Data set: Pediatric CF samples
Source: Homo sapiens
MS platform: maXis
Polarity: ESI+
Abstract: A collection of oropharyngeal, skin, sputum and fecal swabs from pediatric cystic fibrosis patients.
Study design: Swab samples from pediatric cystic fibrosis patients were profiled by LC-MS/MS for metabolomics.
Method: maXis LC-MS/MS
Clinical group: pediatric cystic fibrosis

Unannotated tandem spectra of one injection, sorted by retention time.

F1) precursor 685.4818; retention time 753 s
masses = [117.0848, 157.1164, 175.1295, 185.1153, 186.1213, 233.1733, 234.1780, 273.1862, 282.2820, 289.2057, 351.2287, 389.2556, 409.2625, 425.3120, 427.2976, 438.2890, 447.2878, 467.8116, 505.3379, 506.3448, 525.3525, 545.3766, 563.3839, 621.4274, 666.6445, 679.4566, 682.5660, 683.5584]
heights = [49, 21, 66, 21, 21, 94, 25, 35, 22, 24, 28, 62, 43, 23, 26, 30, 100, 33, 39, 26, 61, 24, 33, 42, 26, 41, 40, 29]

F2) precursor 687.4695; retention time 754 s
masses = [117.0876, 157.1174, 175.1258, 226.9487, 283.2637, 297.2773, 389.2492, 390.2499, 408.2582, 409.2660, 409.7685, 447.2924, 467.3040, 496.3322, 496.8229, 505.3394, 526.3517, 554.8580, 563.3682, 583.3863, 583.8850, 621.4237, 666.6386, 667.6481, 679.4625, 684.5824, 685.4346, 685.5416]
heights = [16, 11, 7, 5, 10, 7, 11, 5, 8, 6, 9, 6, 6, 10, 5, 5, 5, 5, 10, 6, 5, 8, 7, 5, 7, 6, 100, 7]

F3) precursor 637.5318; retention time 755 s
masses = [115.0718, 131.0627, 153.0868, 175.1085, 197.0786, 215.1677, 226.9596, 283.2630, 284.2596, 285.2654, 307.2953, 309.2850, 311.2927, 312.2976, 325.1943, 327.1953, 337.1016, 340.3570, 413.2992, 467.3247, 525.8691, 612.4126, 622.6536, 633.5082, 634.4322, 634.5507, 635.5137, 637.5283]
heights = [5, 6, 4, 5, 5, 4, 11, 49, 8, 9, 5, 4, 46, 29, 8, 5, 8, 5, 4, 5, 5, 5, 4, 6, 4, 4, 8, 100]

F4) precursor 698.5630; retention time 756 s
masses = [90.9700, 147.0139, 161.1286, 233.0988, 275.1213, 283.2601, 309.2379, 313.2932, 314.9541, 321.2446, 337.1059, 355.2760, 361.2305, 362.2271, 371.2638, 389.2345, 412.3647, 423.3915, 474.4146, 628.4454, 629.4338, 631.4764, 661.6054, 695.5480, 695.7001, 696.5571, 696.6353, 698.5680]
heights = [17, 13, 14, 13, 14, 30, 13, 22, 14, 13, 28, 14, 16, 12, 18, 12, 15, 14, 15, 17, 13, 15, 16, 100, 21, 81, 20, 97]

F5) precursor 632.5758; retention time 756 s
masses = [133.0837, 151.0664, 183.0971, 199.1490, 209.0750, 226.9533, 227.1949, 228.2146, 233.0726, 255.2309, 260.1711, 283.2578, 284.2585, 294.9424, 312.2975, 319.1873, 347.2040, 365.1423, 397.2893, 397.3783, 427.2644, 444.3793, 448.2772, 468.3527, 497.3905, 525.3298, 621.4049, 632.5709]
heights = [6, 5, 5, 5, 12, 9, 26, 10, 7, 14, 5, 100, 30, 5, 5, 5, 6, 6, 5, 5, 5, 5, 5, 6, 6, 5, 5, 6]

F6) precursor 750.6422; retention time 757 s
masses = [111.0793, 143.0765, 153.0916, 165.0514, 195.1014, 199.1252, 234.0297, 283.2599, 284.2681, 285.2690, 298.0860, 313.2979, 323.2089, 337.1842, 349.2141, 365.1459, 372.3073, 401.3466, 411.3511, 437.3038, 563.3891, 618.4606, 685.3756, 747.5923, 748.5449, 748.5997, 748.6474, 750.6432]
heights = [7, 8, 7, 7, 9, 7, 7, 100, 26, 13, 8, 8, 8, 7, 8, 7, 7, 8, 17, 16, 11, 7, 8, 27, 7, 13, 11, 20]

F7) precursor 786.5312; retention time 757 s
masses = [117.0849, 122.0964, 124.0825, 125.0853, 126.0971, 133.0793, 144.0837, 191.0097, 233.0225, 250.2462, 321.2298, 335.2454, 337.0943, 363.1820, 369.2802, 413.3715, 445.2393, 446.2303, 485.3931, 488.2859, 491.3427, 503.3535, 721.6000, 738.4843, 782.6028, 783.6017, 783.8613, 784.5938]
heights = [5, 10, 100, 15, 5, 5, 5, 6, 7, 5, 5, 5, 6, 5, 5, 5, 19, 5, 6, 5, 6, 5, 5, 5, 9, 25, 6, 5]

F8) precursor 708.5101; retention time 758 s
masses = [243.0992, 255.2235, 365.1331, 366.1361, 495.2633, 496.2637, 551.3261, 552.3332, 607.3864, 608.3923, 663.4489, 664.4576, 706.6111]
heights = [6, 6, 100, 21, 33, 17, 51, 17, 53, 24, 49, 18, 4]

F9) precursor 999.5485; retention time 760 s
masses = [337.1030, 338.1064, 685.4331]
heights = [100, 24, 12]

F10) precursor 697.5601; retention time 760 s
masses = [111.0780, 121.0595, 125.0946, 133.0824, 153.0655, 220.0650, 255.2314, 256.2331, 279.2510, 337.0984, 355.1816, 363.3403, 370.3780, 383.2175, 393.3574, 396.4171, 424.4091, 444.3344, 580.4732, 629.9227, 631.4647, 662.6092, 694.5165, 694.6003, 695.4574, 695.5720, 695.6663, 697.5591]
heights = [4, 4, 5, 5, 3, 4, 6, 4, 6, 6, 4, 4, 4, 4, 4, 5, 4, 4, 3, 5, 6, 4, 6, 4, 4, 40, 4, 100]

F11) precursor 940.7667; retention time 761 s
masses = [85.0952, 151.1026, 177.1112, 216.9189, 223.1670, 226.9511, 227.9542, 228.9658, 233.0756, 271.2509, 279.1494, 283.2614, 284.2672, 292.1918, 309.2763, 311.2798, 326.2188, 327.2881, 328.3380, 381.2283, 503.3192, 659.4006, 841.9171, 868.6976, 937.7018, 938.6711, 938.7563, 940.7604]
heights = [9, 9, 7, 7, 7, 11, 7, 8, 12, 7, 13, 100, 20, 8, 7, 8, 7, 15, 8, 8, 7, 8, 8, 7, 15, 8, 10, 71]

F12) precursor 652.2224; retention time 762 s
masses = [255.2277, 337.1024, 338.1044]
heights = [6, 100, 19]

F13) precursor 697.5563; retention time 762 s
masses = [85.0962, 101.0568, 105.0349, 109.0983, 130.0737, 149.1302, 201.1582, 209.1436, 219.0653, 230.1376, 255.2242, 263.1654, 265.2455, 311.2896, 351.7269, 352.9010, 365.1295, 383.2334, 413.2588, 415.2762, 495.1188, 551.3241, 628.4606, 631.4605, 659.5020, 695.4421, 695.5724, 697.5526]
heights = [7, 7, 7, 10, 8, 9, 8, 8, 8, 9, 16, 8, 7, 8, 10, 8, 8, 9, 8, 10, 11, 10, 10, 13, 8, 7, 56, 100]

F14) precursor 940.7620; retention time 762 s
masses = [89.0586, 106.9468, 111.1106, 117.0833, 131.0658, 133.0772, 149.1292, 183.0943, 235.1603, 258.0036, 275.1204, 283.2628, 284.2628, 286.2814, 324.2246, 327.2835, 385.2676, 395.3729, 438.3041, 489.3624, 554.3853, 587.4695, 621.4530, 625.5027, 758.0139, 924.7812, 937.6918, 940.7716]
heights = [13, 8, 6, 7, 7, 7, 7, 7, 6, 7, 6, 100, 20, 7, 6, 20, 9, 7, 8, 10, 7, 7, 7, 8, 6, 6, 7, 45]

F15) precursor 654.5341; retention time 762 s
masses = [317.1654, 337.1027, 338.1042, 339.1110, 651.5416, 652.5333, 654.5330]
heights = [5, 100, 37, 6, 6, 4, 20]

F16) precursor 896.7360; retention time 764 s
masses = [97.0975, 149.1331, 158.9563, 186.1201, 206.1396, 233.0875, 233.1644, 236.1953, 269.2488, 283.2606, 284.2668, 285.2726, 291.2252, 309.2708, 318.2299, 327.2874, 395.3647, 413.3797, 467.3040, 525.8477, 594.8623, 838.6187, 892.6863, 892.7245, 894.6596, 894.7075, 894.7597, 896.7314]
heights = [9, 7, 9, 12, 7, 11, 15, 7, 7, 100, 7, 9, 9, 8, 7, 10, 15, 9, 12, 7, 7, 8, 7, 11, 18, 11, 11, 39]

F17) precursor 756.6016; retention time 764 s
masses = [117.0519, 123.0773, 123.1146, 127.1107, 137.0999, 142.0733, 175.1312, 197.1186, 203.1909, 217.1922, 281.2593, 291.2072, 291.2495, 295.2608, 307.1936, 325.3060, 445.2329, 447.2869, 469.2744, 583.3845, 686.4260, 690.5640, 737.4856, 739.2501, 753.5944, 754.5728, 754.6318, 756.6016]
heights = [18, 20, 20, 23, 22, 20, 43, 19, 19, 30, 21, 27, 20, 19, 22, 21, 80, 25, 20, 21, 33, 19, 23, 19, 47, 46, 37, 100]

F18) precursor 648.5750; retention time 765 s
masses = [255.2276, 283.2636, 337.1014, 338.1039]
heights = [19, 4, 100, 13]

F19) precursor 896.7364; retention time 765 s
masses = [123.1185, 159.1127, 163.1463, 199.1373, 215.1393, 216.9195, 225.1049, 226.9494, 233.1677, 273.1726, 279.1916, 283.2606, 284.2671, 299.7220, 351.2136, 365.1303, 396.3769, 416.3304, 417.2882, 552.4056, 601.5306, 697.5018, 757.5032, 827.6705, 838.6634, 893.6706, 894.6877, 896.7440]
heights = [5, 5, 6, 6, 8, 11, 6, 11, 8, 6, 5, 100, 20, 5, 6, 8, 7, 5, 5, 7, 5, 8, 5, 6, 7, 11, 10, 32]

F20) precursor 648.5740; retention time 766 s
masses = [255.2286, 337.1024, 338.1068]
heights = [15, 100, 12]

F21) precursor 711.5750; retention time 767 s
masses = [158.9638, 212.1377, 283.2581, 284.2628, 337.1000, 362.9207, 365.1330, 366.1350, 367.1370, 394.2726, 401.2368, 409.3820, 428.2921, 439.1931, 471.3793, 496.2619, 551.3216, 552.3312, 554.4528, 607.3804, 608.3946, 663.4485, 664.4597, 686.8123, 708.6208, 709.5663, 709.6151, 711.5740]
heights = [7, 7, 10, 17, 10, 7, 39, 62, 11, 7, 8, 9, 9, 7, 8, 10, 8, 9, 7, 12, 10, 14, 12, 12, 9, 14, 9, 100]

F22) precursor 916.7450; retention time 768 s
masses = [113.0556, 117.0859, 125.0918, 189.1081, 208.9681, 214.1335, 239.1423, 250.1357, 274.2134, 309.2766, 310.2804, 337.1011, 365.1219, 385.3030, 407.3954, 429.7734, 505.3289, 529.3491, 641.4462, 645.4874, 679.4553, 681.4543, 780.6074, 848.6592, 913.6562, 913.7261, 914.7468, 916.7428]
heights = [8, 7, 8, 7, 7, 10, 7, 7, 6, 100, 24, 9, 9, 8, 7, 6, 10, 6, 6, 7, 11, 6, 6, 7, 12, 12, 7, 27]

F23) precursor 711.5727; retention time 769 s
masses = [128.1390, 152.1059, 243.0945, 250.2606, 278.2469, 337.1061, 365.1371, 366.1416, 366.2540, 367.1399, 367.3318, 373.2495, 382.3672, 399.2992, 404.2514, 495.2659, 506.3396, 551.3344, 607.3866, 608.3923, 608.5395, 663.4614, 686.8106, 687.4691, 693.6335, 709.5510, 709.6060, 711.5730]
heights = [6, 7, 7, 6, 5, 7, 47, 56, 7, 8, 5, 5, 6, 6, 7, 11, 5, 19, 9, 13, 5, 10, 12, 14, 5, 12, 5, 100]

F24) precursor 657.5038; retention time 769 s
masses = [90.9713, 135.0858, 153.1274, 230.0803, 233.2294, 283.2527, 307.2623, 309.2764, 317.1702, 317.2438, 318.1850, 319.1761, 321.9631, 335.2967, 339.1099, 343.2303, 345.1963, 347.2146, 363.2705, 373.2640, 375.2460, 613.3928, 620.6003, 639.4875, 653.5284, 654.5324, 655.5328, 657.5062]
heights = [6, 9, 7, 6, 6, 9, 13, 50, 100, 9, 16, 6, 8, 7, 6, 11, 8, 8, 6, 6, 8, 7, 6, 7, 22, 72, 38, 77]

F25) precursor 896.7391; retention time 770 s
masses = [85.0953, 119.0816, 133.0819, 271.2611, 283.2607, 284.2629, 285.2617, 414.9509, 893.7099, 894.6295, 894.7239, 896.7365]
heights = [4, 6, 5, 5, 100, 22, 5, 4, 4, 5, 5, 44]

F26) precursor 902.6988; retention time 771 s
masses = [119.0460, 125.0918, 171.1115, 175.1385, 183.1208, 189.1263, 193.0818, 199.1442, 237.1576, 255.2025, 264.2349, 267.1490, 283.2625, 319.1785, 365.1346, 406.2256, 496.3552, 589.5092, 592.4849, 613.4112, 615.4661, 838.6345, 898.7230, 899.6971, 899.7466, 900.6442, 900.7401, 902.6893]
heights = [16, 16, 11, 16, 9, 10, 9, 14, 12, 9, 11, 9, 32, 9, 16, 10, 9, 11, 9, 10, 9, 39, 10, 12, 31, 12, 22, 100]

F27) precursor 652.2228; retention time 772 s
masses = [337.1018, 338.1065]
heights = [100, 18]

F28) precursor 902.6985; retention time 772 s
masses = [103.0131, 121.1015, 125.0887, 133.0889, 139.0733, 147.1134, 158.1194, 209.1675, 218.9119, 226.9476, 234.1859, 283.2614, 284.2631, 285.2738, 425.0891, 455.3170, 551.3658, 571.0449, 780.6276, 839.6321, 899.6158, 899.6931, 899.7512, 900.6389, 900.6855, 900.7274, 900.7788, 902.6982]
heights = [28, 23, 20, 18, 16, 17, 18, 22, 16, 34, 15, 31, 23, 26, 17, 16, 16, 18, 16, 30, 17, 49, 19, 25, 31, 24, 18, 100]

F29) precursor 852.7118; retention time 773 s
masses = [115.0294, 123.1093, 179.0643, 244.1651, 281.2486, 283.2616, 284.2641, 309.1853, 315.2881, 381.3527, 401.9294, 416.3712, 565.4216, 568.4482, 694.5970, 817.7081, 849.6563, 849.7128, 850.6911, 852.7137]
heights = [4, 5, 5, 5, 6, 100, 19, 5, 8, 4, 4, 4, 6, 5, 4, 4, 7, 8, 9, 49]

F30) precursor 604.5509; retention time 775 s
masses = [137.0862, 173.0787, 200.9518, 255.2306, 256.2318, 283.2665, 291.1862, 295.1968, 297.2747, 365.1366, 411.3971]
heights = [5, 5, 4, 100, 25, 4, 6, 8, 8, 14, 4]

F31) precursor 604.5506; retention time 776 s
masses = [111.0772, 192.1815, 195.1237, 206.0529, 209.0739, 226.9559, 255.2284, 256.2331, 265.1154, 283.2642, 297.2765, 365.1331, 366.1396, 602.5269]
heights = [4, 4, 4, 4, 8, 5, 100, 27, 4, 7, 11, 14, 5, 5]

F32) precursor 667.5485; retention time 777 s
masses = [95.0828, 99.0791, 135.1152, 175.1036, 178.1308, 183.1332, 226.9509, 239.0132, 255.2399, 257.2041, 309.2780, 310.2816, 311.2941, 312.3011, 313.2917, 327.2301, 337.1005, 337.3011, 353.0786, 396.3896, 423.3597, 653.6244, 664.5726, 664.6188, 665.5209, 665.5754, 665.6382, 667.5490]
heights = [12, 8, 8, 10, 8, 16, 19, 7, 12, 10, 28, 22, 21, 8, 9, 8, 8, 8, 7, 8, 12, 9, 10, 22, 10, 21, 18, 100]

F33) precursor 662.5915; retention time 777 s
masses = [85.0986, 121.0975, 145.0961, 147.0072, 171.1151, 226.9513, 228.9182, 233.0249, 269.2439, 283.2606, 283.2976, 284.2601, 293.2894, 309.2766, 311.2876, 312.2876, 316.2855, 319.1787, 351.1234, 365.1265, 374.2180, 375.2417, 415.2616, 435.1993, 495.2644, 551.3263, 638.0201, 660.5184]
heights = [7, 10, 6, 6, 7, 6, 6, 7, 16, 100, 6, 14, 6, 34, 27, 5, 6, 6, 5, 6, 6, 8, 6, 6, 14, 6, 8, 10]

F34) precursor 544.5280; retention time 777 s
masses = [159.9652, 204.0695, 218.1339, 227.1933, 231.1677, 233.0776, 237.0585, 249.1409, 255.2259, 256.2292, 270.9772, 279.0704, 283.2584, 284.2643, 285.2807, 286.0867, 337.1067, 342.1701, 351.1681]
heights = [8, 7, 5, 8, 6, 6, 10, 6, 10, 8, 10, 7, 100, 20, 8, 6, 32, 5, 8]

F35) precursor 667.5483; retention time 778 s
masses = [81.0655, 105.0649, 133.0809, 203.1324, 223.9460, 226.9261, 226.9487, 228.9448, 235.1277, 263.2533, 275.0887, 284.2642, 284.2998, 303.1924, 309.2750, 310.2748, 311.2897, 312.3005, 353.0802, 365.1332, 535.0284, 597.4324, 652.6368, 664.6228, 665.4921, 665.5614, 665.6320, 667.5452]
heights = [5, 6, 6, 5, 5, 5, 13, 5, 6, 5, 6, 6, 6, 5, 15, 7, 19, 5, 7, 5, 5, 5, 5, 6, 5, 10, 11, 100]

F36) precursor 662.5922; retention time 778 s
masses = [151.1024, 158.9624, 172.9099, 199.1704, 239.2307, 255.2297, 256.2351, 269.2468, 282.3225, 283.2608, 284.2592, 285.2634, 309.2745, 310.2801, 311.2906, 319.1516, 345.1815, 348.1706, 351.2630, 381.2614, 427.3111, 477.3707, 495.2574, 509.8854, 596.4140, 659.5094, 660.5213, 662.5980]
heights = [6, 6, 6, 6, 8, 30, 5, 8, 7, 100, 14, 5, 35, 9, 33, 7, 5, 8, 6, 5, 6, 6, 6, 6, 8, 5, 10, 8]

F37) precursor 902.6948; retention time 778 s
masses = [97.0603, 107.0852, 122.1000, 147.0460, 157.1270, 178.1229, 185.1152, 226.9477, 227.1639, 253.1477, 283.2528, 291.1802, 419.2887, 437.3025, 670.4644, 838.6409, 839.6649, 898.7426, 899.3823, 899.6664, 899.7961, 899.8873, 900.2518, 900.3956, 900.6010, 900.6611, 900.7340, 902.7029]
heights = [12, 13, 13, 28, 14, 18, 14, 16, 18, 14, 17, 13, 18, 25, 14, 29, 25, 17, 33, 20, 14, 31, 17, 44, 13, 15, 26, 100]

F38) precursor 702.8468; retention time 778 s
masses = [117.0893, 133.0793, 143.0985, 157.1172, 158.9599, 163.0693, 175.1266, 226.9492, 273.1864, 283.2648, 307.2599, 309.2777, 313.7005, 362.9197, 363.2144, 365.1313, 389.2426, 447.2933, 483.3594, 505.3363, 554.3414, 564.3820, 619.4268, 667.5626, 679.4504, 681.6223, 699.5646, 700.5486]
heights = [23, 9, 9, 12, 9, 11, 30, 26, 8, 30, 11, 9, 9, 9, 11, 100, 9, 24, 9, 13, 9, 10, 11, 8, 8, 8, 11, 8]

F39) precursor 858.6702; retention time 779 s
masses = [115.0795, 122.1004, 133.1000, 151.1480, 159.1190, 201.1651, 217.1949, 221.1307, 226.9521, 231.1644, 279.1903, 283.2607, 284.2631, 292.2329, 305.2411, 328.2830, 355.2596, 447.2907, 507.4068, 508.4230, 679.4559, 720.6014, 855.3647, 855.6509, 855.8644, 855.8986, 856.6705, 858.6736]
heights = [14, 9, 9, 7, 11, 14, 11, 10, 11, 7, 8, 17, 8, 8, 7, 7, 8, 9, 10, 9, 9, 10, 9, 13, 9, 9, 20, 100]

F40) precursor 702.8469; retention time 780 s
masses = [117.0843, 149.1403, 163.0766, 174.1381, 195.1442, 226.9480, 227.1237, 231.1563, 233.1741, 258.0105, 283.2587, 309.2838, 343.1497, 361.2491, 365.1370, 365.2369, 409.2681, 411.3579, 415.3534, 447.2955, 464.8286, 482.8643, 505.3331, 563.3929, 564.3919, 641.4550, 679.4871, 699.5775]
heights = [20, 8, 13, 8, 9, 29, 10, 14, 34, 8, 30, 8, 8, 9, 100, 8, 8, 13, 11, 14, 8, 8, 18, 14, 9, 11, 10, 10]

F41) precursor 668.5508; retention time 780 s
masses = [95.0706, 147.0764, 153.1012, 158.9618, 191.1773, 203.1770, 212.1458, 225.1782, 246.0007, 255.2339, 273.0494, 283.2649, 296.2985, 302.2186, 309.2722, 311.2937, 337.1012, 353.0822, 365.0956, 365.1409, 367.3426, 388.9821, 401.8984, 462.4374, 599.4212, 665.6210, 666.5679, 668.5533]
heights = [13, 11, 10, 10, 10, 12, 10, 12, 12, 10, 9, 23, 10, 10, 21, 33, 12, 19, 11, 13, 10, 11, 10, 11, 12, 25, 18, 100]

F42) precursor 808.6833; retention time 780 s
masses = [159.1119, 177.1125, 283.2599, 284.2628, 806.6172, 806.6719, 808.6884]
heights = [8, 4, 100, 22, 5, 5, 13]

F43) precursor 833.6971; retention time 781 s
masses = [97.0690, 99.0389, 104.0072, 117.0851, 167.1002, 175.1147, 202.1684, 219.1705, 226.9501, 227.9497, 232.9090, 239.1658, 246.1484, 309.2724, 311.2903, 363.2878, 367.2736, 443.3391, 503.3784, 523.4009, 547.4092, 549.4288, 550.4357, 693.1012, 762.6225, 767.5608, 831.6769, 833.6973]
heights = [9, 13, 11, 18, 10, 10, 15, 11, 17, 10, 8, 10, 12, 21, 31, 8, 9, 9, 10, 10, 24, 56, 15, 9, 9, 10, 63, 100]

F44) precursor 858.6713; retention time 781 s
masses = [90.9715, 133.0842, 158.9617, 226.9467, 233.1708, 233.1971, 270.2357, 273.2052, 283.2536, 283.2794, 284.2657, 365.1378, 409.2652, 447.2914, 586.5211, 621.4358, 670.4661, 680.6573, 854.6875, 855.3690, 855.6464, 855.7186, 855.8813, 856.2815, 856.3665, 856.6318, 856.6927, 858.6700]
heights = [13, 8, 8, 9, 10, 8, 8, 13, 8, 9, 21, 9, 8, 13, 12, 15, 11, 8, 9, 10, 15, 13, 20, 9, 17, 9, 13, 100]

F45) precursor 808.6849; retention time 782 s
masses = [283.2605, 284.2619, 808.6855]
heights = [100, 21, 23]

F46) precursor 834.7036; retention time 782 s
masses = [133.0927, 135.1140, 153.0907, 175.1274, 195.1471, 209.0982, 229.0551, 253.1875, 291.1924, 309.2765, 311.2889, 312.2985, 317.1321, 415.2763, 447.2922, 465.8303, 541.3957, 547.4135, 549.4335, 550.4281, 600.4520, 679.4395, 701.5778, 769.5346, 831.6348, 831.6854, 832.6990, 834.6989]
heights = [17, 16, 17, 33, 17, 22, 16, 18, 18, 39, 89, 17, 17, 16, 16, 19, 16, 23, 44, 43, 17, 22, 21, 17, 26, 46, 44, 100]

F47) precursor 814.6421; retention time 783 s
masses = [99.0765, 106.0671, 115.0694, 123.1141, 133.0965, 145.0657, 171.1184, 213.1561, 215.1758, 224.1704, 233.1765, 234.1762, 241.1565, 280.2619, 283.2529, 284.2663, 338.1096, 509.3665, 531.4164, 636.5915, 637.5972, 656.6166, 737.4996, 752.4567, 810.6086, 811.6260, 812.6018, 814.6530]
heights = [11, 9, 11, 11, 11, 11, 10, 14, 11, 9, 9, 9, 10, 18, 19, 19, 9, 9, 15, 25, 12, 9, 10, 9, 16, 23, 9, 100]

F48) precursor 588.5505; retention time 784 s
masses = [117.0882, 127.0692, 190.0222, 207.2113, 212.0377, 224.8656, 226.9448, 233.0183, 245.1852, 255.2338, 257.1990, 259.1184, 270.2555, 277.1421, 279.9837, 281.1436, 282.2405, 283.2584, 284.2604, 311.2709, 337.0941, 524.4888, 586.5092]
heights = [7, 7, 9, 6, 7, 8, 7, 7, 6, 7, 8, 5, 11, 6, 7, 7, 6, 100, 34, 6, 6, 6, 8]

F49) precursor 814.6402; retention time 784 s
masses = [117.0878, 151.1171, 153.1224, 183.1050, 226.9427, 283.2654, 296.2090, 297.2516, 337.1060, 355.2961, 356.3534, 362.9190, 425.3627, 499.3759, 503.3555, 531.4146, 533.4490, 534.4337, 636.5933, 637.5936, 655.6016, 731.6039, 745.6317, 748.5999, 811.3472, 811.6074, 812.6642, 814.6499]
heights = [10, 12, 10, 9, 16, 19, 9, 11, 16, 10, 12, 14, 9, 11, 9, 21, 14, 9, 27, 9, 18, 9, 9, 9, 10, 12, 20, 100]

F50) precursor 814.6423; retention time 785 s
masses = [133.0842, 150.1300, 172.1195, 177.1100, 183.0988, 211.1344, 226.9445, 252.1787, 262.2484, 273.2077, 283.2605, 284.2622, 395.3651, 523.3883, 533.4201, 621.4070, 636.5944, 654.5850, 655.5934, 747.5912, 799.6055, 811.3275, 811.6268, 812.3406, 812.6387, 812.6682, 812.8414, 814.6385]
heights = [8, 8, 8, 10, 7, 8, 10, 9, 11, 15, 16, 19, 9, 8, 21, 8, 26, 12, 9, 9, 8, 8, 11, 13, 9, 12, 21, 100]

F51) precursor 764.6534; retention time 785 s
masses = [100.1088, 110.1412, 125.0579, 125.1325, 127.1425, 190.0138, 200.9465, 207.0920, 216.9135, 226.9495, 281.2537, 283.2601, 284.2717, 301.7236, 311.3322, 320.2505, 331.1999, 337.2292, 389.2527, 418.2201, 447.2957, 458.3120, 479.3593, 496.3313, 563.3632, 663.4557, 719.4861, 762.5653]
heights = [8, 11, 9, 9, 7, 8, 8, 10, 12, 27, 11, 100, 61, 9, 8, 7, 7, 8, 7, 7, 11, 8, 7, 7, 10, 9, 7, 20]
